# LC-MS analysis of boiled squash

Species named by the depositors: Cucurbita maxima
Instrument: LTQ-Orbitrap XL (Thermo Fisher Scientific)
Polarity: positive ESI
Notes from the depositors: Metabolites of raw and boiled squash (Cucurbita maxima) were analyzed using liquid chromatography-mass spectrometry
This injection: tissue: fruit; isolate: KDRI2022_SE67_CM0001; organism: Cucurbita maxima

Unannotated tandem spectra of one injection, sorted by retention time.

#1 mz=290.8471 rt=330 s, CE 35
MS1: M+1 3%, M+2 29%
data <- data.frame(mz = c(122.9912, 206.8154),
  intensity = c(462, 10000))

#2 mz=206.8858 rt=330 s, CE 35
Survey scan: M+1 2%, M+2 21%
data <- data.frame(mz = c(122.8946),
  intensity = c(10000))

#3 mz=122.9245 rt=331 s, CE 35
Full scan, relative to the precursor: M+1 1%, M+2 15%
data <- data.frame(mz = c(92.2945, 105.4951),
  intensity = c(10000, 2578))

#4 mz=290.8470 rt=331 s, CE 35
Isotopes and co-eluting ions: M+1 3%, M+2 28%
data <- data.frame(mz = c(122.9152, 206.7948),
  intensity = c(468, 10000))

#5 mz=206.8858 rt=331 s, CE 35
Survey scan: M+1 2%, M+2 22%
data <- data.frame(mz = c(122.8619),
  intensity = c(10000))

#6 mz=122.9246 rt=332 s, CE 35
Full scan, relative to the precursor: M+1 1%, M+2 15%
data <- data.frame(mz = c(59.2021, 67.0427, 92.1239, 100.7519),
  intensity = c(474, 403, 10000, 2673))

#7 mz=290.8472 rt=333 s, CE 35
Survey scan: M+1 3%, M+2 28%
data <- data.frame(mz = c(122.9194, 206.8098),
  intensity = c(469, 10000))

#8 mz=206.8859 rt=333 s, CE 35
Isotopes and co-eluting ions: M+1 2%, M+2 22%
data <- data.frame(mz = c(122.9195),
  intensity = c(10000))

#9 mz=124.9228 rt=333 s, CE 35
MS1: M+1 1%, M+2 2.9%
data <- data.frame(mz = c(82.9554, 93.1121, 98.0460, 117.1473, 118.1059),
  intensity = c(3660, 4111, 5093, 10000, 4768))

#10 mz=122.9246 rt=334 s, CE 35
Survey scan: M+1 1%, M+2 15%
data <- data.frame(mz = c(59.0782, 66.9591, 84.0587, 94.9582, 106.0735, 117.0524, 118.1020),
  intensity = c(1120, 4653, 3838, 421, 1046, 10000, 1808))

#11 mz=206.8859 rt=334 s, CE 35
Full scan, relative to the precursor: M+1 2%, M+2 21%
data <- data.frame(mz = c(122.8625),
  intensity = c(10000))

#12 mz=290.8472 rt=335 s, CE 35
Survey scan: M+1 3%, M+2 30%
data <- data.frame(mz = c(122.9053, 206.7833),
  intensity = c(404, 10000))

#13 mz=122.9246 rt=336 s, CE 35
data <- data.frame(mz = c(78.0838, 92.0907, 106.0661, 113.0827, 117.1038),
  intensity = c(3735, 10000, 1594, 580, 1641))

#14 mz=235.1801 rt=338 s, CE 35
data <- data.frame(mz = c(86.0616),
  intensity = c(10000))

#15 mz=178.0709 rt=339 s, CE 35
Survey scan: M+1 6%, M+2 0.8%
data <- data.frame(mz = c(114.0835, 132.0987, 142.0038, 160.0283),
  intensity = c(443, 494, 463, 10000))

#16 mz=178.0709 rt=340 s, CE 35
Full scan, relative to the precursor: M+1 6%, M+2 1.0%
data <- data.frame(mz = c(114.0383, 132.1214, 142.0307, 160.0413, 161.0801),
  intensity = c(549, 596, 507, 10000, 581))

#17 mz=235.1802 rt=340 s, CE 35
data <- data.frame(mz = c(86.0549),
  intensity = c(10000))

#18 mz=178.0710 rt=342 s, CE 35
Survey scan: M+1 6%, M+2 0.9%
data <- data.frame(mz = c(114.0568, 132.0678, 142.0172, 160.0468, 161.1364),
  intensity = c(462, 508, 493, 10000, 534))

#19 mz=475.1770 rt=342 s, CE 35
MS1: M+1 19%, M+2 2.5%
data <- data.frame(mz = c(336.8674, 376.8738, 456.9543, 458.3282),
  intensity = c(4470, 3838, 10000, 4468))

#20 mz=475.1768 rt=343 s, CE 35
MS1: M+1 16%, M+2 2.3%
data <- data.frame(mz = c(149.9645, 215.0386, 276.2094, 279.3191, 293.1766, 294.8071, 300.2622, 312.3492, 313.2488, 411.1142, 437.8783, 457.9693, 459.4424),
  intensity = c(1915, 3320, 2457, 4172, 4067, 1632, 4045, 1776, 2061, 3601, 2076, 2325, 10000))

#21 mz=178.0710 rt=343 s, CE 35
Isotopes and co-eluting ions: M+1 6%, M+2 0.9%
data <- data.frame(mz = c(114.0681, 132.1123, 141.9916, 160.0112),
  intensity = c(406, 512, 466, 10000))

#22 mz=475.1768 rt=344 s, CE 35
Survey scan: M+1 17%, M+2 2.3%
data <- data.frame(mz = c(159.9527, 162.9071, 176.1617, 183.1337, 295.1066, 337.2240, 376.1024, 376.9604, 454.2362, 456.2007, 457.0926),
  intensity = c(1475, 1514, 3176, 1659, 5542, 10000, 2174, 1813, 1901, 1659, 1406))

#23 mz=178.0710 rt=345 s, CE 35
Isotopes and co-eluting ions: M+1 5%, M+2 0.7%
data <- data.frame(mz = c(114.0398, 132.0201, 142.0002, 160.0471),
  intensity = c(427, 563, 469, 10000))

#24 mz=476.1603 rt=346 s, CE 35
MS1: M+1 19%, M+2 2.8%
data <- data.frame(mz = c(134.0038, 144.8721, 162.8890, 181.0649, 217.0615, 296.0993, 306.8951, 325.0285, 339.1925, 341.8241, 342.8857, 458.1757),
  intensity = c(540, 1061, 6597, 3816, 519, 2649, 1818, 3765, 326, 1283, 10000, 726))

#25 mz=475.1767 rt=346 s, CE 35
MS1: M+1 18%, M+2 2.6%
data <- data.frame(mz = c(162.9918, 175.1771, 180.8826, 184.1792, 217.2424, 288.8669, 295.2635, 295.9938, 306.7385, 308.0789, 312.3480, 342.2696, 342.9211, 455.2050),
  intensity = c(8516, 1293, 4185, 1597, 856, 911, 933, 608, 1295, 1404, 795, 2253, 10000, 627))

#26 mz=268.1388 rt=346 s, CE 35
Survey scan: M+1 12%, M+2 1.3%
data <- data.frame(mz = c(88.0997, 106.0511, 130.1317, 148.1384, 202.2270, 206.1781, 214.1853, 232.1599, 250.1303),
  intensity = c(792, 10000, 328, 1049, 331, 307, 412, 3081, 3584))

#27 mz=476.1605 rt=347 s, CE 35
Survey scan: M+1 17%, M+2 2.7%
data <- data.frame(mz = c(144.9883, 162.9736, 181.0189, 235.1312, 296.0740, 306.8940, 323.8776, 324.8495, 342.3967, 343.0222, 457.3960, 458.2229),
  intensity = c(975, 10000, 2457, 437, 3472, 1844, 792, 9849, 2413, 9624, 697, 615))

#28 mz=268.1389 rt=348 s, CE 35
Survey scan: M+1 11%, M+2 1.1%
data <- data.frame(mz = c(88.0192, 106.0391, 107.0177, 130.1549, 134.0506, 148.0279, 184.0057, 202.1466, 206.1158, 214.0475, 232.1648, 250.1213, 251.2673),
  intensity = c(862, 10000, 459, 307, 348, 1096, 315, 389, 324, 356, 3047, 3762, 407))

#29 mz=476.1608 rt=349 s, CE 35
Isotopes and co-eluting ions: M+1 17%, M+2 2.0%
data <- data.frame(mz = c(134.0341, 145.1029, 162.9090, 180.9627, 289.0841, 296.0944, 306.6904, 324.3093, 324.9226, 342.7949, 457.4213, 458.0413),
  intensity = c(347, 1506, 10000, 1536, 331, 1924, 1173, 4314, 9395, 6206, 386, 1614))

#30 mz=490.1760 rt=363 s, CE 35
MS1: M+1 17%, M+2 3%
data <- data.frame(mz = c(148.0224),
  intensity = c(10000))

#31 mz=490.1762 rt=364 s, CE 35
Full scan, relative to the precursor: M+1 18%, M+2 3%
data <- data.frame(mz = c(148.0067),
  intensity = c(10000))

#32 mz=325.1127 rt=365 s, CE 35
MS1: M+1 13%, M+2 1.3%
data <- data.frame(mz = c(97.0964, 109.0150, 126.9668, 145.0312, 162.8873, 252.8912, 258.8018, 271.0912, 282.1227, 288.2973, 289.0544, 307.0300),
  intensity = c(571, 521, 2152, 4409, 10000, 535, 493, 2549, 323, 1349, 4253, 623))

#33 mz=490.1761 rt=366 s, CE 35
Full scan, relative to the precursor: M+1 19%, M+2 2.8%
data <- data.frame(mz = c(148.0369),
  intensity = c(10000))

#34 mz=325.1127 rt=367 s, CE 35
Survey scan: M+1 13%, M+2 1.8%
data <- data.frame(mz = c(97.0166, 109.0669, 127.0133, 145.1010, 162.9214, 216.9460, 247.0831, 252.9288, 258.8038, 270.9585, 288.3462, 288.9662, 307.0277),
  intensity = c(550, 376, 2542, 3586, 7700, 375, 545, 1342, 1858, 4795, 3479, 10000, 1114))

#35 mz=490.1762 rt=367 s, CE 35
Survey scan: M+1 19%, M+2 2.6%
data <- data.frame(mz = c(148.0354),
  intensity = c(10000))

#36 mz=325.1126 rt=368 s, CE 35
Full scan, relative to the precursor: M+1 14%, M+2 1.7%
data <- data.frame(mz = c(127.0501, 144.9419, 162.9230, 246.9920, 252.9965, 258.7241, 271.1096, 287.2056, 288.3253, 288.9490, 307.0988),
  intensity = c(1169, 1741, 2886, 482, 997, 1948, 3015, 374, 3376, 10000, 784))

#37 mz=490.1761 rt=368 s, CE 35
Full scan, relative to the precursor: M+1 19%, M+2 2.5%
data <- data.frame(mz = c(148.0448),
  intensity = c(10000))

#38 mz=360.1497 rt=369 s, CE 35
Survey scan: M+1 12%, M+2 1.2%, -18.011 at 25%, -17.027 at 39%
data <- data.frame(mz = c(127.1103, 163.0887, 180.0610, 198.0255, 288.8903, 324.2047, 324.8895, 342.1050, 342.8329),
  intensity = c(542, 586, 1165, 583, 1108, 1235, 10000, 764, 865))

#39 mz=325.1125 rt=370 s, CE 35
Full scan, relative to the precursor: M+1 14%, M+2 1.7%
data <- data.frame(mz = c(127.1056, 144.9839, 162.9440, 222.9485, 247.0014, 252.9529, 258.8368, 271.0258, 288.7614, 307.0537),
  intensity = c(726, 1064, 1558, 303, 318, 1013, 1492, 2715, 10000, 557))

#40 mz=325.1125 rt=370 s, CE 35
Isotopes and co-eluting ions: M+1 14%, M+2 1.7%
data <- data.frame(mz = c(127.0755, 144.8980, 162.9757, 217.0153, 247.1339, 253.0220, 258.8176, 271.0232, 288.1937, 288.8686, 289.8713, 306.9769),
  intensity = c(708, 1008, 1335, 327, 368, 835, 1559, 2874, 1831, 10000, 423, 858))

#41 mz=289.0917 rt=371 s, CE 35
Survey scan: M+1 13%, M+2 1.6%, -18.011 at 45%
data <- data.frame(mz = c(97.0744, 127.0987, 135.0676, 145.1434, 165.1034, 181.0891, 192.9874, 211.0073, 222.9871, 225.0848, 241.2147, 242.9969, 252.9568, 271.0165),
  intensity = c(1060, 4089, 1119, 1202, 933, 1014, 992, 1677, 1617, 938, 1456, 1307, 4648, 10000))

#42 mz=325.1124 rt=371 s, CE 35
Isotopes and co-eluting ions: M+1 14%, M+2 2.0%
data <- data.frame(mz = c(127.0536, 144.9221, 163.0187, 216.9637, 223.0345, 247.0658, 252.9792, 258.8997, 271.0250, 288.1267, 288.8547, 306.9813),
  intensity = c(776, 1048, 1610, 327, 373, 387, 1060, 1594, 2893, 1488, 10000, 670))

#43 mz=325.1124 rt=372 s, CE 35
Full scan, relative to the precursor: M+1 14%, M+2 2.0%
data <- data.frame(mz = c(127.1020, 144.9311, 162.9366, 216.9842, 247.1559, 252.9808, 270.9976, 288.1217, 288.8883, 307.1390),
  intensity = c(681, 1017, 1406, 359, 308, 1002, 2729, 2030, 10000, 776))

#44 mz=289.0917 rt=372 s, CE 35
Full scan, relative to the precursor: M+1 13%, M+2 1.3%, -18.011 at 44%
data <- data.frame(mz = c(109.0583, 127.0153, 144.8926, 162.9028, 181.0231, 200.1146, 211.0995, 223.0952, 225.0387, 235.0912, 243.0499, 252.9250, 261.1625, 271.0065),
  intensity = c(728, 8169, 2673, 2362, 689, 832, 1458, 1704, 695, 972, 937, 9536, 742, 10000))

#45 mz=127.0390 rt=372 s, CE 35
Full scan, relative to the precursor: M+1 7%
data <- data.frame(mz = c(99.0307, 109.0381),
  intensity = c(823, 10000))

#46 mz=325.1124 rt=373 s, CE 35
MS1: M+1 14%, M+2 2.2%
data <- data.frame(mz = c(127.0680, 144.9591, 162.9987, 217.0485, 223.0011, 247.1402, 253.0228, 258.8166, 270.9671, 288.1426, 288.9274, 307.1064),
  intensity = c(800, 1154, 1636, 321, 312, 399, 1088, 1508, 3030, 2460, 10000, 529))

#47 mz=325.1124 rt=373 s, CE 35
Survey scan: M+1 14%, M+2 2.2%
data <- data.frame(mz = c(127.0511, 144.9894, 162.9347, 216.9295, 247.0725, 252.9587, 270.9727, 288.2823, 288.9533, 307.0999),
  intensity = c(782, 1061, 1632, 321, 406, 997, 3240, 3442, 10000, 787))

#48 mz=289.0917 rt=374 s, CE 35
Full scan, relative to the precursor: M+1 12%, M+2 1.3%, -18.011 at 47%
data <- data.frame(mz = c(109.0522, 127.1125, 144.9594, 161.0571, 163.0023, 199.0664, 200.0754, 211.0918, 223.1646, 235.0987, 243.0687, 252.9429, 271.0354, 272.1264),
  intensity = c(643, 5845, 2007, 690, 1566, 773, 10000, 1506, 1655, 643, 811, 5732, 6855, 1000))

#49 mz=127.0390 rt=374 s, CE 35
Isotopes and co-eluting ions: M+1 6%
data <- data.frame(mz = c(99.0401, 109.0082),
  intensity = c(718, 10000))

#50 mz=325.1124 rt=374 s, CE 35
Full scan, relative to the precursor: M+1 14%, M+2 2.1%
data <- data.frame(mz = c(127.0603, 145.0217, 162.9173, 223.2021, 247.0177, 252.9106, 258.8912, 270.9659, 288.1853, 288.8498, 306.9635),
  intensity = c(792, 1200, 1798, 305, 425, 1010, 1692, 3284, 2478, 10000, 804))

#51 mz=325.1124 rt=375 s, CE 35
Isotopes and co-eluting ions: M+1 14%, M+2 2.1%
data <- data.frame(mz = c(127.0594, 145.0130, 162.9233, 247.0182, 253.0516, 258.1538, 258.8784, 270.9717, 288.1756, 288.9187, 307.0478),
  intensity = c(575, 1014, 1383, 312, 743, 446, 1318, 2747, 2244, 10000, 664))

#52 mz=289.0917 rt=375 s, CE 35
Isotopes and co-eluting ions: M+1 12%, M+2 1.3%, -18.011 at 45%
data <- data.frame(mz = c(97.0143, 99.1234, 127.1715, 144.9541, 165.1632, 181.1051, 193.0322, 211.2213, 223.0346, 224.9602, 229.0303, 242.9990, 253.0821, 271.0576),
  intensity = c(1162, 946, 3835, 1935, 948, 921, 884, 1912, 792, 1097, 773, 1281, 4060, 10000))

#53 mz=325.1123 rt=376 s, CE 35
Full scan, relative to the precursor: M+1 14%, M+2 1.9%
data <- data.frame(mz = c(127.1152, 145.1102, 163.0719, 247.0199, 252.9435, 258.1114, 258.8823, 270.9585, 287.9573, 288.8266, 307.0334),
  intensity = c(815, 895, 1450, 378, 1063, 333, 1242, 3049, 860, 10000, 675))

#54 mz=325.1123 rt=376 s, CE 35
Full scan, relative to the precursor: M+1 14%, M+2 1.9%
data <- data.frame(mz = c(127.1126, 145.0206, 162.9105, 247.0989, 252.9538, 258.7639, 270.9665, 288.2301, 288.8812, 306.9387),
  intensity = c(656, 965, 1527, 365, 967, 1727, 2756, 1765, 10000, 790))

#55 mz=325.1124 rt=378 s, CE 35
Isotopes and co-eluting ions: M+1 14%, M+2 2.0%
data <- data.frame(mz = c(127.0632, 144.9289, 162.9132, 222.9556, 247.0278, 252.9870, 258.7570, 270.9910, 288.2411, 288.8934, 307.0502),
  intensity = c(822, 1114, 1733, 359, 391, 988, 1603, 3164, 1631, 10000, 629))

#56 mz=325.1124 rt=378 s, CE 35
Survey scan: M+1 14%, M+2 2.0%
data <- data.frame(mz = c(127.0539, 144.9918, 162.9023, 247.1967, 252.9955, 258.8794, 270.9908, 287.9056, 288.8491, 289.9138, 307.0465),
  intensity = c(641, 992, 1484, 302, 850, 1299, 2710, 1307, 10000, 360, 781))

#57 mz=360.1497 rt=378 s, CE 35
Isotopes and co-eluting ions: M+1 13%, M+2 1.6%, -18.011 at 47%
data <- data.frame(mz = c(163.0922, 180.0425, 197.9685, 289.0715, 324.3165, 324.9290, 342.0581, 342.8714),
  intensity = c(397, 1062, 497, 649, 1914, 10000, 801, 500))

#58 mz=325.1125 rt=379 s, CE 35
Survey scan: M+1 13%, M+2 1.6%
data <- data.frame(mz = c(127.0621, 144.9645, 162.9312, 216.9393, 247.0519, 252.9437, 258.2393, 258.8796, 271.0040, 288.2787, 288.9221, 307.0500),
  intensity = c(1036, 1379, 2162, 317, 465, 1290, 359, 1583, 3350, 3596, 10000, 721))

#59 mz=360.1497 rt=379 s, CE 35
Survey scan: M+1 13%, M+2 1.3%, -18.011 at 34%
data <- data.frame(mz = c(162.9921, 180.0298, 198.0644, 288.9261, 324.2808, 324.9110, 342.2183, 343.0157),
  intensity = c(570, 900, 427, 873, 1884, 10000, 1216, 381))

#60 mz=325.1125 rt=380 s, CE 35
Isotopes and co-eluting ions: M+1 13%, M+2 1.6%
data <- data.frame(mz = c(127.1328, 145.1095, 162.9340, 247.0965, 252.9330, 258.7459, 270.9761, 287.9964, 288.8422, 306.9803),
  intensity = c(681, 882, 1749, 332, 827, 1653, 2737, 1754, 10000, 799))
